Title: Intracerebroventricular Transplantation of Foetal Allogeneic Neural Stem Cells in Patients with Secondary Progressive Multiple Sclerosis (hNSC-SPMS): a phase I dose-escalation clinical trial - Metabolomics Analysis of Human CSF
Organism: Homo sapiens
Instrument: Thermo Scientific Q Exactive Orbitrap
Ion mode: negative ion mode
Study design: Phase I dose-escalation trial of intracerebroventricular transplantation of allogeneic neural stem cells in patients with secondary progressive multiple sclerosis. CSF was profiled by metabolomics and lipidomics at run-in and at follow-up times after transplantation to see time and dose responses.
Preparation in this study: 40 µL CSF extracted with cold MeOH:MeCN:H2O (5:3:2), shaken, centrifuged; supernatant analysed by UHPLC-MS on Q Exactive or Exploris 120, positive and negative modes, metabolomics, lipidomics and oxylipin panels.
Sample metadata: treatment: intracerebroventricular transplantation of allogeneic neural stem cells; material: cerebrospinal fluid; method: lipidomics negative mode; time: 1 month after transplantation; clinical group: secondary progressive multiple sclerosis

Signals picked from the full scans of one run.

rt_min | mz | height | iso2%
0.35 | 484.8946 | 1.2e5 | -
0.35 | 282.8927 | 1.1e5 | -
0.35 | 960.9665 | 1.1e5 | -
0.35 | 306.9559 | 1.1e5 | -
0.35 | 378.9561 | 1.1e5 | -
0.35 | 730.9024 | 1.0e5 | -
0.35 | 594.8923 | 1.0e5 | -
0.35 | 187.0064 | 1.0e5 | -
0.35 | 460.9590 | 1.0e5 | -
0.35 | 676.8958 | 9.8e4 | -
0.35 | 568.9783 | 8.8e4 | -
0.35 | 500.9523 | 7.7e4 | -
0.35 | 440.9982 | 7.6e4 | -
0.35 | 413.0534 | 7.3e4 | -
0.35 | 758.9829 | 7.0e4 | -
0.35 | 514.9697 | 6.6e4 | -
0.35 | 706.9671 | 6.5e4 | -
0.37 | 566.9232 | 1.1e5 | -
0.37 | 648.9270 | 1.1e5 | -
0.37 | 592.9396 | 1.0e5 | -
0.37 | 782.9436 | 1.0e5 | -
0.37 | 820.9225 | 9.6e4 | -
0.37 | 320.9973 | 8.6e4 | -
0.37 | 762.9619 | 8.5e4 | -
0.37 | 224.9336 | 8.2e4 | -
0.37 | 738.9175 | 8.0e4 | -
0.37 | 512.8890 | 7.9e4 | -
0.37 | 730.9319 | 7.9e4 | -
0.37 | 731.0122 | 7.5e4 | -
0.37 | 864.9471 | 7.4e4 | -
0.37 | 167.0817 | 7.1e4 | -
0.37 | 620.9339 | 6.7e4 | -
0.37 | 494.9236 | 6.4e4 | -
0.37 | 374.9244 | 5.7e4 | -
0.37 | 360.9901 | 5.3e4 | -
0.39 | 806.9886 | 1.2e5 | -
0.39 | 454.9310 | 1.1e5 | -
0.39 | 598.9555 | 1.1e5 | -
0.39 | 600.9715 | 1.1e5 | -
0.39 | 508.9648 | 1.1e5 | -
0.39 | 682.9743 | 9.5e4 | -
0.39 | 442.9928 | 8.3e4 | -
0.39 | 434.9489 | 8.1e4 | -
0.39 | 426.9614 | 8.0e4 | -
0.39 | 516.9519 | 7.6e4 | -
0.39 | 844.9644 | 7.3e4 | -
0.39 | 276.9920 | 7.2e4 | -
0.39 | 524.9960 | 7.1e4 | -
0.39 | 344.9585 | 6.2e4 | -
0.39 | 262.9296 | 6.0e4 | -
0.39 | 658.9302 | 6.0e4 | -
0.39 | 630.9597 | 5.6e4 | -
0.40 | 518.9677 | 1.0e5 | -
0.40 | 224.0317 | 9.4e4 | -
0.40 | 227.0411 | 8.7e4 | -
0.40 | 248.9969 | 8.5e4 | -
0.40 | 436.9647 | 7.3e4 | -
0.40 | 204.9701 | 6.8e4 | -
0.40 | 146.0237 | 6.0e4 | -
0.40 | 658.9558 | 5.3e4 | -
0.40 | 153.0660 | 3.9e4 | -
0.41 | 232.9654 | 1.1e5 | -
0.41 | 523.0014 | 7.2e4 | -
0.41 | 227.1011 | 7.1e4 | -
0.41 | 546.9625 | 6.1e4 | -
0.41 | 628.9660 | 6.0e4 | -
0.41 | 354.9613 | 5.1e4 | -
0.41 | 382.9564 | 4.8e4 | -
0.41 | 151.0503 | 3.9e4 | -
0.41 | 464.9594 | 3.5e4 | -
0.41 | 792.9729 | 3.3e4 | -
0.42 | 188.0823 | 4.8e4 | -
0.42 | 217.1091 | 4.6e4 | -
0.42 | 202.0981 | 4.5e4 | -
0.42 | 174.0665 | 3.6e4 | -
0.42 | 232.1091 | 3.0e4 | -
0.42 | 266.1513 | 2.6e4 | -
0.42 | 159.0668 | 2.4e4 | -
0.43 | 190.0979 | 8.0e4 | -
0.43 | 236.1402 | 5.9e4 | -
0.43 | 162.0664 | 3.6e4 | -
0.43 | 182.0928 | 3.1e4 | -
0.43 | 125.0708 | 2.8e4 | -
0.43 | 237.1242 | 2.3e4 | -
0.43 | 242.1761 | 8.0e4 | -
0.43 | 365.0318 | 7.5e4 | -
0.43 | 447.0351 | 7.5e4 | -
0.43 | 145.0972 | 6.1e4 | -
0.43 | 158.9746 | 5.9e4 | -
0.43 | 282.9581 | 4.1e4 | -
0.43 | 158.9382 | 3.0e4 | -
0.43 | 285.0264 | 2.1e4 | -
0.43 | 289.1673 | 2.0e4 | -
0.44 | 222.1245 | 5.8e4 | -
0.44 | 196.1086 | 3.1e4 | -
0.44 | 255.1076 | 3.0e4 | -
0.44 | 235.1200 | 2.9e4 | -
0.44 | 151.0391 | 2.3e4 | -
0.44 | 209.0929 | 2.2e4 | -
0.44 | 273.1360 | 1.9e4 | -
